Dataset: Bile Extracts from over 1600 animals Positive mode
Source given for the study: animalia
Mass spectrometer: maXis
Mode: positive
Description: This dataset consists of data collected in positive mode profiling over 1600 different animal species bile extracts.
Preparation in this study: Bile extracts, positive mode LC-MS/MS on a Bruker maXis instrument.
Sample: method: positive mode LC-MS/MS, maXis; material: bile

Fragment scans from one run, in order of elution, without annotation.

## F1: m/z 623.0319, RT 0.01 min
Peak m/z: 331.954, 393.970, 413.976, 415.970, 455.986, 475.994, 477.989, 540.007, 558.019, 623.033
I: 126, 238, 139, 128, 193, 238, 425, 999, 368, 977

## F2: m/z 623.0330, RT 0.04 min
Peak m/z: 331.953, 393.968, 413.974, 415.972, 455.988, 475.992, 477.989, 540.007, 558.017, 623.032
I: 136, 240, 147, 153, 195, 247, 441, 999, 354, 922

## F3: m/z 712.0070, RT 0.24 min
Peak m/z: 158.966, 169.990, 174.939, 226.954, 232.896, 234.896, 237.972, 242.926, 258.898, 305.963
I: 179, 316, 147, 679, 439, 186, 371, 885, 193, 999

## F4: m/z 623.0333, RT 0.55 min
Peak m/z: 331.952, 393.971, 413.977, 415.971, 455.988, 475.994, 477.989, 540.005, 558.016, 623.033
I: 141, 214, 140, 160, 214, 245, 386, 999, 353, 921

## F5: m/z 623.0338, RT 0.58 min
Peak m/z: 331.952, 393.970, 413.975, 415.972, 455.988, 475.993, 477.988, 540.006, 558.013, 623.032
I: 119, 252, 149, 145, 240, 191, 388, 999, 319, 970

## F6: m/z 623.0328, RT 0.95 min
Peak m/z: 331.952, 393.969, 413.975, 415.972, 455.987, 475.994, 477.989, 540.005, 558.015, 623.032
I: 129, 245, 155, 129, 204, 242, 421, 999, 321, 936

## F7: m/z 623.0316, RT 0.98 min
Peak m/z: 393.970, 413.977, 415.973, 455.989, 475.994, 477.988, 540.006, 541.010, 558.016, 623.032
I: 259, 153, 128, 206, 226, 376, 999, 118, 340, 924

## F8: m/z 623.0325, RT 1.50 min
Peak m/z: 393.970, 413.978, 415.970, 455.986, 475.994, 477.990, 540.006, 541.010, 558.016, 623.032
I: 233, 147, 143, 219, 229, 437, 999, 135, 342, 883

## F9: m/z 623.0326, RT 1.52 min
Peak m/z: 393.970, 413.975, 415.973, 455.987, 475.993, 477.989, 540.006, 541.009, 558.015, 623.033
I: 201, 134, 154, 207, 200, 381, 999, 119, 283, 867

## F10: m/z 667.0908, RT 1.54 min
Peak m/z: 477.994, 539.974, 540.011, 557.941, 621.854, 621.926, 622.029, 623.004, 623.047, 624.041
I: 56, 45, 80, 59, 53, 67, 999, 114, 136, 43

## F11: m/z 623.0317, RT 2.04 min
Peak m/z: 331.953, 393.969, 413.977, 415.973, 455.989, 475.994, 477.989, 540.007, 558.017, 623.032
I: 107, 206, 138, 168, 221, 255, 415, 999, 354, 912

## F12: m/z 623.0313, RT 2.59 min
Peak m/z: 331.952, 393.970, 413.976, 415.971, 455.987, 475.995, 477.990, 540.006, 558.016, 623.031
I: 141, 214, 140, 142, 206, 215, 384, 999, 375, 965

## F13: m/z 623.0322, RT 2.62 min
Peak m/z: 393.970, 413.976, 415.971, 455.988, 475.993, 477.988, 540.007, 541.007, 558.016, 623.033
I: 259, 169, 121, 227, 227, 394, 999, 131, 342, 913

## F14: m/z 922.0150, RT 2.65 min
Peak m/z: 226.029, 301.070, 302.074, 303.068, 677.943, 677.985, 678.988, 789.939, 790.000, 922.018
I: 9, 282, 77, 25, 8, 10, 10, 9, 27, 999

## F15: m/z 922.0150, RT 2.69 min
Peak m/z: 226.020, 301.071, 302.032, 302.074, 303.061, 323.056, 453.943, 677.979, 790.001, 922.014
I: 19, 315, 12, 64, 23, 12, 11, 22, 21, 999

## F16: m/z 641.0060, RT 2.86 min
Peak m/z: 253.103, 414.997, 519.993, 546.176, 601.851, 601.949, 602.027, 602.980, 603.022, 622.017
I: 55, 58, 90, 55, 56, 154, 999, 67, 204, 93

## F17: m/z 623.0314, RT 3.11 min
Peak m/z: 331.951, 393.971, 413.976, 415.969, 455.987, 475.993, 477.990, 540.005, 558.016, 623.033
I: 121, 240, 154, 158, 197, 239, 399, 999, 344, 904

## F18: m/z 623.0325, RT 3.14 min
Peak m/z: 331.954, 393.969, 413.976, 415.972, 455.984, 475.993, 477.989, 540.006, 558.016, 623.031
I: 123, 258, 187, 144, 193, 275, 399, 999, 357, 913

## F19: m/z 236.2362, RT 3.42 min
Peak m/z: 95.073, 113.032, 121.102, 135.113, 168.981, 174.994, 190.027, 204.943, 228.946, 236.236
I: 59, 65, 108, 125, 59, 98, 62, 63, 66, 999

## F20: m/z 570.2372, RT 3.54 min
Peak m/z: 148.004, 211.132, 429.253, 482.231, 493.973, 516.191, 552.171, 552.237, 553.234, 570.241
I: 53, 34, 40, 37, 38, 40, 42, 156, 93, 999

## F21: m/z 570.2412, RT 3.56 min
Peak m/z: 148.005, 163.969, 416.058, 482.311, 516.214, 534.222, 552.232, 554.228, 567.220, 570.241
I: 91, 64, 61, 58, 80, 75, 160, 57, 114, 999

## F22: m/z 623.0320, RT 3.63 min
Peak m/z: 331.956, 393.971, 413.976, 415.974, 455.989, 475.993, 477.989, 540.006, 558.018, 623.032
I: 148, 246, 154, 146, 188, 227, 404, 999, 366, 881

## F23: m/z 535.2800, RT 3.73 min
Peak m/z: 126.019, 148.004, 161.136, 208.064, 410.238, 410.274, 462.266, 484.247, 502.260, 535.286
I: 233, 999, 174, 291, 201, 320, 471, 315, 183, 732

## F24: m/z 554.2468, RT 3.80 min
Peak m/z: 148.002, 500.208, 516.185, 516.208, 518.229, 519.220, 534.219, 536.230, 552.220, 554.244
I: 67, 84, 55, 72, 130, 78, 138, 136, 85, 999

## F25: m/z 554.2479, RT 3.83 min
Peak m/z: 129.101, 148.004, 411.247, 500.193, 518.214, 534.195, 534.225, 536.241, 537.240, 554.245
I: 105, 168, 157, 121, 180, 103, 100, 213, 114, 999

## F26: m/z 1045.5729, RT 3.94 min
Peak m/z: 460.250, 462.265, 463.269, 478.260, 480.278, 496.271, 498.288, 514.286, 532.294, 538.281
I: 277, 999, 299, 283, 415, 180, 326, 183, 251, 375

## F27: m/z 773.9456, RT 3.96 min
Peak m/z: 337.250, 338.254, 462.266, 463.269, 464.266, 480.276, 481.280, 498.287, 499.290, 516.297
I: 147, 38, 999, 300, 81, 435, 132, 296, 88, 116

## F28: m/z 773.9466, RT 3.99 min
Peak m/z: 337.251, 338.255, 462.265, 463.269, 464.267, 480.276, 481.279, 498.287, 499.291, 516.298
I: 144, 39, 999, 294, 89, 426, 125, 294, 87, 114

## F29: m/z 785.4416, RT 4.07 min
Peak m/z: 337.252, 462.265, 463.270, 480.277, 481.280, 498.286, 516.296, 520.265, 538.280, 539.280
I: 153, 933, 280, 364, 135, 199, 97, 195, 999, 332

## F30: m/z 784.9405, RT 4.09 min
Peak m/z: 337.251, 462.265, 463.270, 480.276, 481.277, 498.287, 516.296, 520.269, 538.279, 539.283
I: 184, 984, 311, 366, 122, 249, 137, 242, 999, 331
